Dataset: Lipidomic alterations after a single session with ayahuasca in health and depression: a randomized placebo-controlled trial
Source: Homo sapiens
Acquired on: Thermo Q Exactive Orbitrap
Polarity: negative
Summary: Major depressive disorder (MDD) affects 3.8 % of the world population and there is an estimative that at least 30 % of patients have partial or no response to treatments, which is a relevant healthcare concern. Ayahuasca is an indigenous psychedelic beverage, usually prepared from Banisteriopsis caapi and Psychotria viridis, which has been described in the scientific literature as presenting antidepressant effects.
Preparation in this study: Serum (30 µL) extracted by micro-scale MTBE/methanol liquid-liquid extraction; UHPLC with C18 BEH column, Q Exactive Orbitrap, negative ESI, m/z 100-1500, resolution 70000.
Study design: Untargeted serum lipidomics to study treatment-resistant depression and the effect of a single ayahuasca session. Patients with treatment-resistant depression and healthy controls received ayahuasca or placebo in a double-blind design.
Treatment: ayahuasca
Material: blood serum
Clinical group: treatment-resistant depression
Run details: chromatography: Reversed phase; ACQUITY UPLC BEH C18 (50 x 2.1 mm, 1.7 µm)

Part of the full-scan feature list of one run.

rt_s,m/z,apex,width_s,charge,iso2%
723,345.2282,4.6e5,81,-,-
723,158.1266,4.0e5,176,-,-
723,343.2123,3.4e5,83,-,-
723,341.1604,3.1e5,48,-,-
723,135.0451,2.8e5,35,-,-
723,385.2231,2.8e5,42,-,-
723,208.0155,2.4e5,80,-,-
723,452.2139,2.3e5,7,-,-
723,533.2959,2.3e5,8,-,-
723,297.1705,2.3e5,7,-,-
723,353.0136,2.2e5,7,-,-
723,353.2697,2.2e5,29,-,-
723,466.4343,2.1e5,8,-,-
723,392.1564,2.0e5,8,-,-
724,429.2127,4.8e5,54,-,-
724,461.2394,4.7e5,73,-,-
724,417.2494,4.4e5,83,-,-
724,345.1918,3.9e5,100,-,-
724,269.1395,3.8e5,90,-,-
724,305.1757,3.7e5,80,-,-
724,325.2008,3.2e5,88,-,-
724,253.1074,3.0e5,56,-,-
724,387.2751,2.5e5,17,-,-
724,203.0925,2.4e5,17,-,-
724,355.2125,2.1e5,12,-,-
724,537.4884,2.0e5,14,-,-
724,343.2486,2.0e5,9,-,-
724,421.2444,1.8e5,7,-,-
724,361.2233,4.6e5,87,-,-
724,415.1973,4.6e5,55,-,-
724,371.1712,4.5e5,89,-,-
724,447.2236,3.7e5,51,-,-
724,153.0920,3.6e5,73,-,-
724,379.1975,3.1e5,46,-,-
724,137.0607,2.9e5,35,-,-
724,469.1575,2.9e5,12,-,-
724,475.2908,2.7e5,15,-,-
724,424.3877,2.3e5,9,-,-
724,433.2805,2.3e5,12,-,-
724,165.0668,2.3e5,13,-,-
724,395.3528,2.2e5,5,-,-
724,291.1450,2.0e5,5,-,-
724,533.3333,1.7e5,4,-,-
725,411.3480,5.0e5,72,-,-
725,367.2852,3.7e5,65,-,-
725,313.1749,3.7e5,80,-,-
725,487.2906,3.2e5,70,-,-
725,450.1980,3.2e5,82,-,-
725,443.2284,2.8e5,35,-,-
726,212.1292,4.7e5,83,-,-
726,399.2025,4.1e5,48,-,-
726,187.1339,3.5e5,86,-,-
726,311.2227,3.2e5,78,-,-
726,139.0764,3.0e5,26,-,-
726,343.1396,2.8e5,9,-,-
726,257.2395,2.8e5,38,-,-
726,387.2388,2.7e5,30,-,-
726,668.6023,2.6e5,20,-,-
726,353.1996,2.3e5,5,-,-
726,369.1683,2.0e5,7,-,-
726,281.1393,2.0e5,6,-,-
727,343.1761,4.8e5,77,-,-
727,199.1339,3.8e5,92,-,-
727,536.2709,2.8e5,22,-,-
727,394.2707,2.5e5,7,-,-
727,459.2959,2.1e5,5,-,-
727,141.0123,2.0e5,9,-,-
727,317.1967,5.0e5,96,-,-
727,429.2492,3.7e5,64,-,-
727,509.3538,2.8e5,46,-,-
727,195.1026,2.7e5,11,-,-
727,125.0971,2.6e5,87,-,-
727,269.1028,2.5e5,6,-,-
727,329.1970,2.4e5,7,-,-
727,101.0608,2.3e5,27,-,-
728,241.1808,4.0e5,68,-,-
728,489.2704,3.9e5,51,-,-
728,327.1906,3.8e5,91,-,-
728,216.9942,2.4e5,17,-,-
728,371.2800,2.3e5,30,-,-
728,515.2844,2.1e5,6,-,-
728,314.1684,1.9e5,7,-,-
729,495.4418,3.2e5,49,-,-
729,311.1499,3.0e5,30,-,-
729,215.1652,3.9e5,84,-,-
729,200.1737,3.6e5,61,-,-
729,313.2749,2.5e5,6,-,-
729,315.2539,2.5e5,77,-,-
729,201.1496,2.4e5,6,-,-
729,443.0452,2.4e5,15,-,-
729,380.1575,2.3e5,8,-,-
729,371.2437,2.2e5,5,-,-
729,151.0764,2.1e5,16,-,-
729,309.1531,2.0e5,10,-,-
730,473.2796,4.2e5,5,-,-
730,687.5716,3.8e5,74,-,-
730,351.2518,3.0e5,37,-,-
730,478.2293,2.9e5,10,-,-
730,194.9886,2.9e5,11,-,-
730,467.2053,2.8e5,14,-,-
730,287.0446,2.1e5,9,-,-
730,552.2657,1.9e5,9,-,-
731,287.1865,4.3e5,92,-,-
731,243.0873,3.9e5,49,-,-
731,198.1135,3.3e5,74,-,-
731,197.9631,3.2e5,41,-,-
731,391.2337,2.6e5,18,-,-
731,381.1322,2.5e5,28,-,-
731,439.3788,2.3e5,7,-,-
731,275.1138,1.9e5,7,-,-
732,519.1488,3.1e5,52,-,-
732,357.1558,2.9e5,30,-,-
732,355.1761,2.9e5,42,-,-
732,479.3226,2.6e5,6,-,-
732,281.1743,2.5e5,35,-,-
732,515.3219,2.5e5,4,-,-
732,144.1110,2.4e5,8,-,-
732,375.1788,2.4e5,6,-,-
732,483.1732,2.3e5,6,-,-
732,425.3638,2.2e5,10,-,-
732,377.1821,2.0e5,9,-,-
732,415.1738,1.6e5,6,-,-
732,283.1184,2.7e5,27,-,-
732,547.3113,2.3e5,5,-,-
733,271.1552,3.1e5,75,-,-
733,369.1915,2.5e5,35,-,-
733,400.9980,2.2e5,8,-,-
733,423.4207,2.1e5,5,-,-
734,283.1551,4.8e5,83,-,-
734,341.2332,4.3e5,93,-,-
734,296.0654,3.4e5,103,-,-
734,297.1705,2.8e5,15,-,-
734,409.3321,2.7e5,19,-,-
734,459.2236,2.6e5,15,-,-
734,358.9619,2.2e5,14,-,-
734,234.9757,2.0e5,3,-,-
734,229.1443,4.3e5,92,-,-
734,229.1807,4.0e5,64,-,-
734,150.0018,2.4e5,22,-,-
734,337.2054,2.4e5,13,-,-
734,131.0713,2.4e5,11,-,-
734,353.0136,2.0e5,5,-,-
735,485.3079,3.4e5,14,-,-
735,461.2757,2.9e5,14,-,-
735,214.1895,2.5e5,16,-,-
735,452.2138,2.4e5,8,-,-
735,392.1562,2.3e5,4,-,-
735,355.2124,1.9e5,15,-,-
736,215.1288,4.4e5,108,-,-
736,417.3223,4.3e5,71,-,-
736,301.1293,4.2e5,118,-,-
736,245.1393,3.4e5,95,-,-
736,385.2596,3.3e5,73,-,-
736,347.2074,2.9e5,19,-,-
736,141.0225,2.7e5,11,-,-
736,172.9579,2.6e5,16,-,-
736,165.0669,2.6e5,23,-,-
736,255.0876,2.4e5,8,-,-
736,187.0098,2.1e5,25,-,-
737,353.3060,2.7e5,26,-,-
737,447.2707,2.6e5,5,-,-
737,207.0663,2.5e5,7,-,-
737,383.3165,2.3e5,15,-,-
737,169.0507,2.3e5,5,-,-
737,341.3060,2.2e5,16,-,-
737,424.3878,2.1e5,12,-,-
738,394.1733,4.3e5,96,-,-
738,266.1514,3.9e5,101,-,-
738,467.3741,2.3e5,23,-,-
738,149.0607,2.1e5,10,-,-
739,473.2778,3.9e5,26,-,-
739,213.0154,3.3e5,95,-,-
739,447.2233,2.7e5,5,-,-
739,355.1526,2.5e5,7,-,-
739,111.0451,2.1e5,13,-,-
739,277.1293,2.0e5,15,-,-
739,360.0167,3.4e5,18,-,-
739,139.0764,3.4e5,35,-,-
739,379.1973,3.1e5,9,-,-
739,214.1531,3.0e5,35,-,-
739,409.4049,3.0e5,46,-,-
739,297.1345,2.8e5,37,-,-
739,233.1029,2.3e5,6,-,-
739,245.1758,2.2e5,9,-,-
739,423.4208,2.1e5,10,-,-
739,533.2960,2.0e5,6,-,-
739,361.0423,1.9e5,8,-,-
740,285.2708,4.4e5,62,-,-
740,303.1449,4.3e5,70,-,-
740,422.3020,3.8e5,87,-,-
740,321.1110,3.3e5,69,-,-
740,227.0537,3.3e5,67,-,-
740,217.0131,3.3e5,9,-,-
740,397.1996,2.8e5,9,-,-
740,127.0400,2.7e5,59,-,-
740,313.2020,2.6e5,6,-,-
740,357.1558,2.6e5,9,-,-
740,313.2748,2.6e5,10,-,-
740,621.0007,2.5e5,13,-,-
740,431.1914,2.5e5,9,-,-
